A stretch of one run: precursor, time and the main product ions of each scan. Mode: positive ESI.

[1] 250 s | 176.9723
124.9738:105 / 156.8159:70 / 157.9715:429 / 159.9696:246 / 176.9744:999

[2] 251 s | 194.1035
121.0976:221 / 122.9453:281 / 154.9919:329 / 156.9557:324 / 174.9894:329 / 176.9790:999

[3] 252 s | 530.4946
133.0853:999 / 177.1107:528 / 221.1373:268 / 251.0852:395 / 315.1625:316 / 360.8608:284 / 383.1135:308 / 498.5032:290 / 500.7719:286 / 507.5162:284

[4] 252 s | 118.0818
99.0032:129 / 100.0247:85 / 118.0840:999

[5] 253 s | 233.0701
198.1383:999 / 203.1014:805 / 211.1753:214 / 215.1618:662 / 217.1080:744

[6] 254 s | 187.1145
132.8989:516 / 144.9775:999 / 163.1140:762 / 170.9568:635

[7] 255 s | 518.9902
314.8943:532 / 405.9738:409 / 490.4710:405 / 498.9891:453 / 502.2455:391 / 503.2994:553 / 507.5005:999 / 508.0081:580 / 509.9331:522 / 516.7674:450

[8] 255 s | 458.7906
103.0724:932 / 133.0839:453 / 147.0952:453 / 161.1204:520 / 246.1435:999 / 294.8358:489 / 321.3259:474 / 332.0882:540 / 422.9023:520 / 457.2832:561

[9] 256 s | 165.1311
83.0730:183 / 96.0752:477 / 105.0324:163 / 111.1142:515 / 115.9662:186 / 138.1266:999 / 141.0663:49 / 143.9855:226 / 147.0545:161 / 162.0067:124

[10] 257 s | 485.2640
103.0728:999 / 133.0886:865 / 165.1210:542 / 217.1276:532 / 297.1351:597 / 319.8738:582 / 327.2048:755 / 341.8290:542 / 360.9315:527 / 483.2791:855

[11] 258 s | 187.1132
142.0481:999 / 170.9882:465

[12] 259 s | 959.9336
89.0619:599 / 297.1107:624 / 370.2977:999 / 407.0939:768 / 409.9788:605 / 432.0743:581 / 441.8437:681 / 604.1582:581 / 781.9677:574 / 850.6516:599

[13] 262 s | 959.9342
181.0476:469 / 201.1155:564 / 277.0817:637 / 458.8863:586 / 652.5840:653 / 738.9559:491 / 812.9222:513 / 840.1373:999 / 847.9002:536 / 905.6878:625

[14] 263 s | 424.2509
103.0747:876 / 104.0794:456 / 133.0836:539 / 147.1042:635 / 177.1136:999 / 177.1441:456 / 275.1589:438 / 293.8668:592 / 421.9044:539 / 422.2538:469

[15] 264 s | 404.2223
103.0736:744 / 151.0088:827 / 159.0963:999 / 187.1142:783 / 279.1697:656 / 321.3972:808 / 345.8818:681 / 360.8819:643 / 388.9030:948 / 395.9931:821

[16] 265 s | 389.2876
128.0708:50 / 146.0783:280 / 147.0885:73 / 270.2415:999 / 271.2461:124 / 290.1527:52 / 350.8769:79 / 352.8746:70 / 357.2036:63 / 370.8856:62

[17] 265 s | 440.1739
172.9901:512 / 175.1086:526 / 214.9923:712 / 232.9996:999 / 242.1752:526 / 305.0242:565 / 332.7521:531 / 367.0145:941 / 431.2695:526 / 431.8152:556

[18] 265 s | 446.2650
103.0735:999 / 133.0840:259 / 177.1100:354 / 180.1060:271 / 191.1284:257 / 195.0342:238 / 205.1408:298 / 298.1292:253 / 380.8788:222 / 440.8662:228

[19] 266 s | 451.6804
214.0944:459 / 233.0021:584 / 258.9869:473 / 404.4484:789 / 407.7120:539 / 431.1927:955 / 432.2490:553 / 440.1872:999 / 441.2003:700 / 449.2631:981

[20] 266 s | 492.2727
89.0602:213 / 102.0676:177 / 103.0743:999 / 133.0836:188 / 161.1173:184 / 175.0873:180 / 177.1120:228 / 209.1356:218 / 226.7803:153 / 489.8023:317

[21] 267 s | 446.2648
89.0582:948 / 103.0728:816 / 124.0858:730 / 162.1078:654 / 177.1087:999 / 241.1482:624 / 311.9019:796 / 381.8329:593 / 436.0908:568 / 446.2678:669

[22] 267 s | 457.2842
89.0615:241 / 103.0753:999 / 117.0888:349 / 131.0872:245 / 133.0849:340 / 177.1083:248 / 267.1847:258 / 279.0067:262 / 389.2096:320 / 441.0979:241

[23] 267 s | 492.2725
103.0754:999 / 117.0913:330 / 133.0840:470 / 147.0997:674 / 177.1157:236 / 233.0706:342 / 329.1944:220 / 489.2816:327 / 489.8072:302 / 490.3148:278

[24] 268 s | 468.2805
103.0752:672 / 133.0836:528 / 161.1181:406 / 177.1110:999 / 194.1371:395 / 207.1455:377 / 231.1347:492 / 247.0924:385 / 373.8000:413 / 410.8581:395

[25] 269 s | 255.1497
115.9903:195 / 137.0938:315 / 139.0803:228 / 167.1423:336 / 175.1492:277 / 194.1615:212 / 195.1376:999 / 199.0952:237 / 235.9491:244 / 238.2220:256

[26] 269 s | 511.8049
103.0758:646 / 117.0902:930 / 133.0836:646 / 147.1002:999 / 161.1176:407 / 177.1119:603 / 209.1252:500 / 507.5070:745 / 509.3066:511 / 511.8027:468

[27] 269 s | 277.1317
176.8954:270 / 201.0461:583 / 219.0599:999 / 230.9337:357 / 240.8720:284 / 248.9344:343 / 258.9236:240 / 260.9376:423 / 266.8387:281 / 266.9703:306

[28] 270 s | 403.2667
119.0294:30 / 226.2154:999 / 227.2172:84 / 228.2252:42 / 251.1225:31 / 270.2422:327 / 271.2474:75 / 284.2194:184 / 302.8736:30 / 332.2016:30

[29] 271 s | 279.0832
195.9269:792 / 201.0435:743 / 219.0563:999 / 232.9242:481 / 237.0223:463 / 242.9119:706 / 251.0807:542 / 267.9524:609 / 269.9172:554 / 277.1461:591

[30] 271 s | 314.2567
93.0534:484 / 123.0786:326 / 125.0976:343 / 136.1180:321 / 143.1009:365 / 153.0875:326 / 215.0534:440 / 274.8915:365 / 278.2495:999 / 286.8861:334

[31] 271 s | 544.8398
89.0576:428 / 103.0751:999 / 117.0923:315 / 147.1030:482 / 161.1161:407 / 177.1087:578 / 191.1246:438 / 235.1528:348 / 253.1629:588 / 543.3188:801

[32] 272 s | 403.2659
103.0741:76 / 206.1401:65 / 226.2143:559 / 227.2209:204 / 246.1382:69 / 270.2420:999 / 270.2913:64 / 271.2457:72 / 334.8558:66 / 401.2081:109

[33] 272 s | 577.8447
89.0591:999 / 103.0721:999 / 117.0892:950 / 133.0908:630 / 147.1031:421 / 191.1326:480 / 397.0209:452 / 488.7374:425 / 520.6757:418 / 575.3196:630

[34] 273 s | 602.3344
87.0414:608 / 89.0562:402 / 103.0739:999 / 117.0894:676 / 133.0854:994 / 137.0620:345 / 155.1004:462 / 175.0954:557 / 177.1126:882 / 599.8856:448

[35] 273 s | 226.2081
130.0264:741 / 160.9197:851 / 160.9874:461 / 165.0845:999 / 175.0810:148 / 179.1061:967 / 206.9767:679 / 209.1857:601 / 223.7687:390

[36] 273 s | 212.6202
128.0703:391 / 158.0403:339 / 160.0907:657 / 174.1120:334 / 192.1131:995 / 194.0806:334 / 194.9140:501 / 197.1124:436 / 201.1198:999 / 210.1288:701

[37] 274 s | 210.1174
144.1044:704 / 146.1174:419 / 149.0989:404 / 172.1057:719 / 178.0947:528 / 180.0074:433 / 190.1063:999 / 192.1228:861 / 201.1198:409 / 210.1179:490

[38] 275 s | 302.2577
113.0573:185 / 215.8957:122 / 226.2119:364 / 236.2350:303 / 246.2202:263 / 264.2378:122 / 266.2465:999 / 267.2496:493 / 284.2187:304 / 284.2561:210

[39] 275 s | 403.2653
185.0779:156 / 226.2161:999 / 264.9410:212 / 270.2407:943 / 271.2512:221 / 284.2192:227 / 333.8506:195 / 379.9845:173 / 380.9394:186 / 383.2178:357

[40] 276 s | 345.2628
226.2162:999 / 227.2208:105 / 240.2318:103 / 241.2336:61

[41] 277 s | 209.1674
85.0986:634 / 111.1212:317 / 112.0849:242 / 144.0984:223 / 153.1116:359 / 172.0927:275 / 188.1361:200 / 190.1035:847 / 191.1257:469 / 200.1347:999

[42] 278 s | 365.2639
126.0509:293 / 194.1149:85 / 240.2328:637 / 241.2336:116 / 255.0733:86 / 262.2146:717 / 270.9522:77 / 307.2721:999 / 308.2737:132 / 310.9444:74

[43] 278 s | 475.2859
89.0588:485 / 103.0734:969 / 104.0765:260 / 117.0902:999 / 147.0998:474 / 161.1146:328 / 177.1145:314 / 187.1093:228 / 191.1222:249 / 475.2822:405

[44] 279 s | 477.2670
103.0750:999 / 117.0902:237 / 133.0905:332 / 134.0890:188 / 161.1125:250 / 232.0844:189 / 427.8639:199 / 474.2786:343 / 474.7754:197 / 475.2610:340

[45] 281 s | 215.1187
105.0540:999 / 106.0614:192 / 169.1565:133 / 179.9961:74 / 195.9913:25 / 211.0110:164

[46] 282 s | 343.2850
169.0518:49 / 226.2131:316 / 231.1143:53 / 233.0945:48 / 240.2325:999 / 241.2361:240 / 284.1780:45 / 293.2450:53 / 300.1590:46 / 308.9095:51

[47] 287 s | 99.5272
79.0166:548 / 88.0233:999 / 97.0326:656

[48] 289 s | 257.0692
88.0744:832 / 139.1006:715 / 141.1035:176 / 197.8008:176 / 209.0884:999 / 217.0778:920 / 223.1617:627 / 236.9513:421

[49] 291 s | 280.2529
192.0869:772 / 204.1189:602 / 220.9384:557 / 248.2366:216 / 250.2492:999 / 260.9189:681 / 262.2397:840 / 263.8985:568 / 274.7620:204 / 278.2493:749

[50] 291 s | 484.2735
87.0421:233 / 89.0580:623 / 103.0750:341 / 117.0900:206 / 133.0842:999 / 147.0985:308 / 161.1138:240 / 168.1070:229 / 177.1108:708 / 481.7990:208

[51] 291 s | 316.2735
83.0819:52 / 197.1857:130 / 214.2206:45 / 250.2524:95 / 262.2518:64 / 278.2450:63 / 280.2617:999 / 281.2654:254 / 298.2724:245 / 299.2776:83

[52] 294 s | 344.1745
109.0999:43 / 162.0179:999 / 163.0236:62 / 202.1081:40 / 210.0913:38 / 240.2320:153 / 241.2404:59 / 288.8804:42 / 290.8960:38 / 308.1147:38

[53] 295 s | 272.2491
93.0596:48 / 137.1755:52 / 194.9088:70 / 201.0380:46 / 224.2389:49 / 225.2333:41 / 236.2377:149 / 249.0010:58 / 254.2472:999 / 255.2489:195

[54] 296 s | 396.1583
228.9297:88 / 240.2298:86 / 275.9456:81 / 304.0173:90 / 314.8654:88 / 360.1497:435 / 361.1511:137 / 378.1627:999 / 379.1604:207 / 380.1640:89

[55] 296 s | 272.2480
139.0742:197 / 189.0792:206 / 221.1116:163 / 231.9308:188 / 233.9288:163 / 251.9351:158 / 253.0911:158 / 254.2446:999 / 254.9426:228 / 255.2462:301

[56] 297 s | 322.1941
140.0361:999 / 165.0501:64 / 209.9733:64 / 227.8720:96 / 239.9386:64 / 246.1530:84 / 250.9498:68 / 274.1119:64 / 285.2249:79 / 309.9886:107

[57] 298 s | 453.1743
89.0571:539 / 109.0641:629 / 133.0825:999 / 308.3505:584 / 346.1640:589 / 348.9037:696 / 356.3901:601 / 418.3049:567 / 442.4779:606 / 451.2676:511

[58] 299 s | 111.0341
90.5263:435 / 97.0258:284 / 98.5109:455 / 99.0119:346 / 99.5296:999

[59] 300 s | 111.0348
90.5258:999 / 98.5073:261 / 99.5303:179 / 108.5348:248

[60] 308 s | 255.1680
85.1002:845 / 114.1040:551 / 141.0661:463 / 215.1330:999 / 224.9358:580 / 235.0913:448 / 236.0984:580 / 236.9451:786 / 238.1132:470 / 240.1130:551

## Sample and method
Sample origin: Homo sapiens
MS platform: maXis
Material: facial skin swab
Method: C18 reverse phase, ESI positive, maXis
Clinical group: healthy
Extract: ethanol-water 1:1
Data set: Shiseido skin samples
